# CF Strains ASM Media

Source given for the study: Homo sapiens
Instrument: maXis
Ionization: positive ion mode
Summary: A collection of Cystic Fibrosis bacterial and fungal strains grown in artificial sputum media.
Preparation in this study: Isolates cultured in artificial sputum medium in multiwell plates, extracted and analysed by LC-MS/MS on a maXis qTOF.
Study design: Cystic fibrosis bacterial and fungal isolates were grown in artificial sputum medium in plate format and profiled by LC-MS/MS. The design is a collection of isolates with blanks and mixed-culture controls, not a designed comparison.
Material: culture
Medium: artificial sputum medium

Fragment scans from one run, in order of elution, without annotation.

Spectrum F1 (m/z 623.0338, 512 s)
strong (>30%): 184.071 292.927 368.349 393.961 394.960 475.993 477.995 539.993 558.040 623.032

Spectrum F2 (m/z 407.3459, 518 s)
strong (>30%): 184.073 264.267
medium (5-30%): 125.004 129.104 185.079 236.008 265.273 266.167 266.274 405.330

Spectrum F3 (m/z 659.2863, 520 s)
strong (>30%): 659.285
medium (5-30%): 104.110 126.060 145.104 184.077 303.984 321.282 526.166 638.312 639.714

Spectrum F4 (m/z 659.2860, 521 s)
strong (>30%): 659.286
medium (5-30%): 118.086 133.087 151.110 223.149 264.271 525.177 582.241 640.322 640.388

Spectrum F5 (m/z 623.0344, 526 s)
strong (>30%): 124.004 181.162 185.901 289.971 475.988 539.308 540.006 541.030 621.487 623.029

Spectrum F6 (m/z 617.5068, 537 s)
strong (>30%): 617.513
medium (5-30%): 193.139 205.053 254.934 265.282 282.148 319.218 464.390 614.448 615.584

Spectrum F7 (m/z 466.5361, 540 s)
strong (>30%): 466.531
medium (5-30%): 85.101 89.063 126.022 153.025 167.046 199.058 242.285 325.673 353.233

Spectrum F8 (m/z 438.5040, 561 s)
strong (>30%): 438.503
medium (5-30%): 144.119 170.099 186.219 214.255 226.993 228.233 270.324 325.831 326.309

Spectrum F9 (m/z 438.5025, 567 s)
strong (>30%): 438.502
medium (5-30%): 157.107 184.079 214.249 294.319 304.321 324.759 329.184 419.369 436.316

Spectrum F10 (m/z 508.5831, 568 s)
strong (>30%): 508.581
medium (5-30%): 85.105 239.140 242.304 256.314 258.294 271.306 283.173 333.206 385.282

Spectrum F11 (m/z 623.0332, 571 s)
strong (>30%): 151.118 159.086 219.101 253.156 275.173 415.982 439.414 540.005 620.383 621.419

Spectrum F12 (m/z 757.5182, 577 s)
strong (>30%): 184.075
medium (5-30%): 117.091 175.133 186.125 200.121 215.152 229.145 273.183 409.327 754.539

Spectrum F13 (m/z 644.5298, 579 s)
strong (>30%): 642.421 644.528
medium (5-30%): 87.049 93.942 155.073 229.145 234.177 242.284 341.306 572.580

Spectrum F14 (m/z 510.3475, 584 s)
strong (>30%): 508.580
medium (5-30%): 89.061 109.109 202.126 233.903 290.080 323.285 465.523 507.364 510.352

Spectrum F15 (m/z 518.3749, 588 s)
strong (>30%): 361.193 417.255
medium (5-30%): 237.020 253.996 305.131 362.197 418.261 473.321 474.319 516.359

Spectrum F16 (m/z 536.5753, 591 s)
strong (>30%): 536.578
medium (5-30%): 169.048 254.255 282.278 283.281 284.292 299.308 417.254 476.852 495.298

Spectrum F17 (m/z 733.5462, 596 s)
strong (>30%): 184.076 733.544
medium (5-30%): 282.112 308.064 331.217 447.242 489.252 587.570 589.516 591.533

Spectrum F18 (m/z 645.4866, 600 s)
strong (>30%): 645.490
medium (5-30%): 89.069 103.011 157.116 162.089 177.115 264.272 487.323 601.352 643.521

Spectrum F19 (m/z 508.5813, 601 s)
strong (>30%): 508.577
medium (5-30%): 85.101 89.063 95.088 117.961 251.083 251.259 258.281 310.326 366.050

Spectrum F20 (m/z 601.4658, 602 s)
strong (>30%): 601.464
medium (5-30%): 87.043 98.106 149.096 227.218 266.164 383.233 528.887 598.622 598.884

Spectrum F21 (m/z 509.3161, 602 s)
strong (>30%): 133.086 149.026 179.134 229.142 253.271 254.284 363.791 449.350 507.324 509.312

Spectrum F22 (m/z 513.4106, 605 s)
strong (>30%): 513.412
medium (5-30%): 155.008 256.259 257.263 283.259 287.132 370.349 458.281 493.537 511.558

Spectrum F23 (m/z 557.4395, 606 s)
strong (>30%): 557.437
medium (5-30%): 109.105 161.010 175.150 203.130 259.102 311.303 539.246 555.331 555.429

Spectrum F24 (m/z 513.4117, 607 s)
strong (>30%): 513.411
medium (5-30%): 165.055 256.264 283.264 286.306 295.193 341.118 463.097 510.554 511.565

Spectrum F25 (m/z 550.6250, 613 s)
strong (>30%): 264.270 282.284 550.623
medium (5-30%): 156.176 278.189 299.307 471.369 535.970 536.467 548.527

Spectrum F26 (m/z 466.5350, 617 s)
strong (>30%): 466.536
medium (5-30%): 112.111 127.136 163.004 184.074 280.303 322.350 326.301 362.306 464.426

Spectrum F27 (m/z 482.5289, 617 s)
strong (>30%): 480.549 482.535
medium (5-30%): 81.989 88.085 142.122 156.079 228.267 258.274 441.312 464.525

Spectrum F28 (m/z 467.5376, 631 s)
strong (>30%): 467.536
medium (5-30%): 117.073 195.122 229.214 322.347 326.305 389.154 399.337 434.047 434.528

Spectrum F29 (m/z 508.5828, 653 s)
strong (>30%): 508.580
medium (5-30%): 91.061 177.113 222.230 282.315 283.172 314.356 325.168 367.784 505.515

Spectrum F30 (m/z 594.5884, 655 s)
strong (>30%): 264.271 282.281 310.309
medium (5-30%): 96.089 252.276 255.224 282.322 310.371 328.326 576.569
